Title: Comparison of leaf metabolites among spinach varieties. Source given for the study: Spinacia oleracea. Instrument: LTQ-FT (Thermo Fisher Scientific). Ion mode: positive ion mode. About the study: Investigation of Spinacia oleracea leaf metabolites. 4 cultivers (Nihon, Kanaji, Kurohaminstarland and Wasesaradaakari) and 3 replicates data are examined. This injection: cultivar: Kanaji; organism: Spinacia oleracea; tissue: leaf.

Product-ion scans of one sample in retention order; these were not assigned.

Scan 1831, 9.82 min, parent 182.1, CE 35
strong (>30%): 165.1
medium (5-30%): 136.2

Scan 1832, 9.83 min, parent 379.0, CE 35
strong (>30%): 311.0
medium (5-30%): 310.0

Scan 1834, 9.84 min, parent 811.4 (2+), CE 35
strong (>30%): 736.9 680.2
medium (5-30%): 788.5 1165.6 666.5 680.9 722.8 793.5 1222.5 1164.6 1066.5
weak (<5%): 728.0 1166.5 723.6

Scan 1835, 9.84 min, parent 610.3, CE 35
strong (>30%): 449.2 398.2 448.2 397.2 578.3
medium (5-30%): 195.1 366.3 436.2 437.1 365.1 368.2 236.2 369.2 577.2

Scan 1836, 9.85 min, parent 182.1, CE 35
strong (>30%): 165.1
medium (5-30%): 136.2

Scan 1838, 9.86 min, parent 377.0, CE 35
strong (>30%): 308.9 307.9

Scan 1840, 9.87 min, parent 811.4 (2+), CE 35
strong (>30%): 736.7 680.2 737.5 788.4 1165.5
medium (5-30%): 680.9 722.9 666.6 1066.5 793.5 1164.4 1222.4 723.5 995.4

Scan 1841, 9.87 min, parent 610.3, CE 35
strong (>30%): 398.2 449.2 448.2 397.2
medium (5-30%): 578.3 437.2 366.3 195.2 369.2 365.2 436.2 236.2 368.1 196.3

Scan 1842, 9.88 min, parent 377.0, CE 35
strong (>30%): 309.1 308.0

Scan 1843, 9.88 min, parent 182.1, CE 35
strong (>30%): 165.1
medium (5-30%): 136.2

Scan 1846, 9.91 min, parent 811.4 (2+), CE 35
strong (>30%): 736.8 680.6 737.4
medium (5-30%): 788.5 680.0 1165.5 722.9 666.3 794.0 1066.5 1164.6 1222.6 1166.5 728.0

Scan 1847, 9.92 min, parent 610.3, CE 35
strong (>30%): 449.2 398.2 448.2 397.3 578.3
medium (5-30%): 195.2 366.2 436.1 577.3 437.3 368.2 365.2 369.2 236.2

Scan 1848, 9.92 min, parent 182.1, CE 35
strong (>30%): 165.1
medium (5-30%): 136.2

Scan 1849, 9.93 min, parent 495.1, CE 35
strong (>30%): 346.3 477.2
medium (5-30%): 404.9 360.9 336.3 420.3 321.4 195.2 197.4 376.9 486.6 457.0 349.1 424.0

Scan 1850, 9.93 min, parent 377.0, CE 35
strong (>30%): 309.0
medium (5-30%): 308.0

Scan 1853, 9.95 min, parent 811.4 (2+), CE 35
strong (>30%): 736.9 680.2
medium (5-30%): 1165.5 788.3 680.9 666.2 722.7 789.1 793.6 1222.6 728.1 1164.5 1166.6 1066.5

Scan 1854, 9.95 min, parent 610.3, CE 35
strong (>30%): 398.2 448.2 449.2 397.2 578.2
medium (5-30%): 195.1 437.2 436.2 369.3 366.2 365.2 577.2 368.1 236.2

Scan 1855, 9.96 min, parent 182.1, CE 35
strong (>30%): 165.1
medium (5-30%): 136.2

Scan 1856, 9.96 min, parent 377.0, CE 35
strong (>30%): 309.0 308.0

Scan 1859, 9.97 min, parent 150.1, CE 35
strong (>30%): 133.1
medium (5-30%): 104.2

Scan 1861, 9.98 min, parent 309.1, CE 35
strong (>30%): 179.2 180.1 162.1
medium (5-30%): 234.1 163.2 291.1 233.1
weak (<5%): 144.2 292.1 145.2 273.2

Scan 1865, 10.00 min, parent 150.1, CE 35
strong (>30%): 133.1 104.2

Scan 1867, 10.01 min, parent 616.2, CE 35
strong (>30%): 424.1 423.1 308.2 309.2
medium (5-30%): 405.9 405.0
weak (<5%): 598.1 179.0

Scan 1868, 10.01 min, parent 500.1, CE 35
strong (>30%): 482.2 369.3 242.2
medium (5-30%): 438.1 471.4 483.4 371.1 308.2 446.2 301.4 286.3 406.9 328.2 470.0

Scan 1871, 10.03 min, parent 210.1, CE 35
strong (>30%): 192.9
medium (5-30%): 175.0

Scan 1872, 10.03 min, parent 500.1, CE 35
strong (>30%): 481.8
medium (5-30%): 413.3 308.2 371.1 346.4 384.9 456.2 483.2 332.4 238.3

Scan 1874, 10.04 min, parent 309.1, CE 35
strong (>30%): 180.2 179.2 212.4
medium (5-30%): 162.1 234.1 163.1 213.1 291.1 233.1 175.0
weak (<5%): 292.2 273.2 145.1 144.1

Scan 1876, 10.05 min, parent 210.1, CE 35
strong (>30%): 193.1
medium (5-30%): 192.5 175.1

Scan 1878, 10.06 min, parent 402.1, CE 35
strong (>30%): 240.2 385.2 198.5 384.1
medium (5-30%): 175.2 349.2 220.2 303.2 262.2 209.8 159.1 173.5 156.0 203.3

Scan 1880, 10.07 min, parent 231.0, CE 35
strong (>30%): 213.1
medium (5-30%): 199.1 214.2 196.2 195.2 147.0 212.0 207.0 132.4 202.3 171.4 185.1 116.2
weak (<5%): 112.4

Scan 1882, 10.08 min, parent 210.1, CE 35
strong (>30%): 193.0
medium (5-30%): 175.0

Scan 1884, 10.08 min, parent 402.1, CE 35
strong (>30%): 239.9 384.2 197.9 360.1 139.5 385.1 181.2
medium (5-30%): 154.3 119.5 150.1 229.3 173.4 222.8 369.4

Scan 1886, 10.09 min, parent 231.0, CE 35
strong (>30%): 213.2 212.1 107.3
medium (5-30%): 159.3 203.3 214.3 185.3 132.5 195.0 116.3 199.1 126.4 196.4 187.0

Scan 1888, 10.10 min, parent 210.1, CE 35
strong (>30%): 192.9
medium (5-30%): 175.0

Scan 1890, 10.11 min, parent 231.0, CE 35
strong (>30%): 213.2 212.5 184.8
medium (5-30%): 116.2 214.2 141.7 196.2 143.3 186.9 199.4 115.1 170.5 175.2 201.2

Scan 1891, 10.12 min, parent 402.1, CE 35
strong (>30%): 384.2 286.0 198.3 295.0 366.9
medium (5-30%): 204.2 339.6 297.4 330.2 287.1 320.9 139.5 133.3 352.2

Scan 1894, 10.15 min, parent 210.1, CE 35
strong (>30%): 193.1
medium (5-30%): 192.4 175.0

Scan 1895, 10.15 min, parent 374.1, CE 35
strong (>30%): 182.2 198.1 364.8 356.1 279.4
medium (5-30%): 330.4 278.1 360.3 339.0 345.6 124.4 365.6 213.1 221.4

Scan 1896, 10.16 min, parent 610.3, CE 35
strong (>30%): 449.2 398.2 448.2 397.2 578.2
medium (5-30%): 195.2 366.2 437.3 369.2 368.1 365.2 436.2 236.2
weak (<5%): 196.3

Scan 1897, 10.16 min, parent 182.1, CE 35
strong (>30%): 165.1
medium (5-30%): 136.2

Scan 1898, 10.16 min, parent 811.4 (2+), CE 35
strong (>30%): 736.7 680.2 737.4
medium (5-30%): 1165.5 666.4 788.3 680.9 722.8 1164.5 1222.6 1066.6 793.6 723.5 789.1

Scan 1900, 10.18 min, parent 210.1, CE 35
strong (>30%): 193.0
medium (5-30%): 175.0

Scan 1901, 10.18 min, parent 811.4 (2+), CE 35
strong (>30%): 736.7 680.4
medium (5-30%): 737.5 1165.5 722.9 666.2 788.3 1222.4 1164.4 793.6 1166.6
weak (<5%): 794.4 1066.6 789.0

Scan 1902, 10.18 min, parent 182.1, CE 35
strong (>30%): 165.2
medium (5-30%): 136.2

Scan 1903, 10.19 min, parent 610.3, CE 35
strong (>30%): 398.2 449.2 448.2 397.2 578.2
medium (5-30%): 195.1 435.9 366.2 437.2 369.2 365.2 236.1 577.3 368.2

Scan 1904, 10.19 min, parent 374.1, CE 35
strong (>30%): 182.2
medium (5-30%): 328.0 338.4 356.3 330.0 355.6 179.9 342.2 214.2 305.9 230.4 273.3 248.4 287.8

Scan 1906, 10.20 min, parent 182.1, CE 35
strong (>30%): 165.1
medium (5-30%): 136.2

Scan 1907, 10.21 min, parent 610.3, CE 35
strong (>30%): 398.2 449.2 448.1 397.2 578.2
medium (5-30%): 195.1 437.2 366.2 369.3 436.2 365.2 236.2 368.2 577.4

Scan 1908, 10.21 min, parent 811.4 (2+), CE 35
strong (>30%): 736.8 680.2 737.5
medium (5-30%): 1165.5 788.5 680.9 666.5 722.8 793.6 1222.6 1066.5 728.3 1164.4
weak (<5%): 802.1

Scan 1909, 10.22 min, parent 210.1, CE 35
strong (>30%): 192.9
medium (5-30%): 175.1

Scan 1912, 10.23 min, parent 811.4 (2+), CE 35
strong (>30%): 736.9 680.5
medium (5-30%): 788.5 1165.5 722.9 666.2 679.7 793.6 1164.6 737.9 728.1 1222.7 1066.5
weak (<5%): 1065.3

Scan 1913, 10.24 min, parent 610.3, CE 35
strong (>30%): 449.2 398.2 448.2 397.2 578.2
medium (5-30%): 195.1 366.2 577.1 436.1 365.1 369.2 437.1 368.2 236.2

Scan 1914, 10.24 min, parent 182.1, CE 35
strong (>30%): 165.1
medium (5-30%): 136.2

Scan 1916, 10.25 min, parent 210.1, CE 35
strong (>30%): 193.0
medium (5-30%): 175.1

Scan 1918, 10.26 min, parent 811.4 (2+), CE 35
strong (>30%): 736.7 680.2
medium (5-30%): 737.4 1165.5 680.9 722.9 788.3 666.5 1222.5 793.6 1164.5 1066.5 1166.5 728.1

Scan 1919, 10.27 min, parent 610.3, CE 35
strong (>30%): 448.2 397.2 398.2 449.2
medium (5-30%): 578.3 577.2 195.2 436.2 366.2 368.2 365.2 236.2 437.2 369.3

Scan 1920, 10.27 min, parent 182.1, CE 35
strong (>30%): 165.1
medium (5-30%): 136.2

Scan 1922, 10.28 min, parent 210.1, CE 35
strong (>30%): 193.0
medium (5-30%): 175.0

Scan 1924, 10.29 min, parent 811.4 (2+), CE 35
strong (>30%): 736.7 680.1
medium (5-30%): 737.4 788.2 1165.5 666.1 681.0 722.7 1164.5 793.6 1222.5 1066.5 1065.4 1166.6

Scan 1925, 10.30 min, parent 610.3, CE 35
strong (>30%): 449.2 398.2 448.2 397.2
medium (5-30%): 578.3 195.1 366.2 437.1 369.2 577.7 436.1 196.2 236.2 368.1
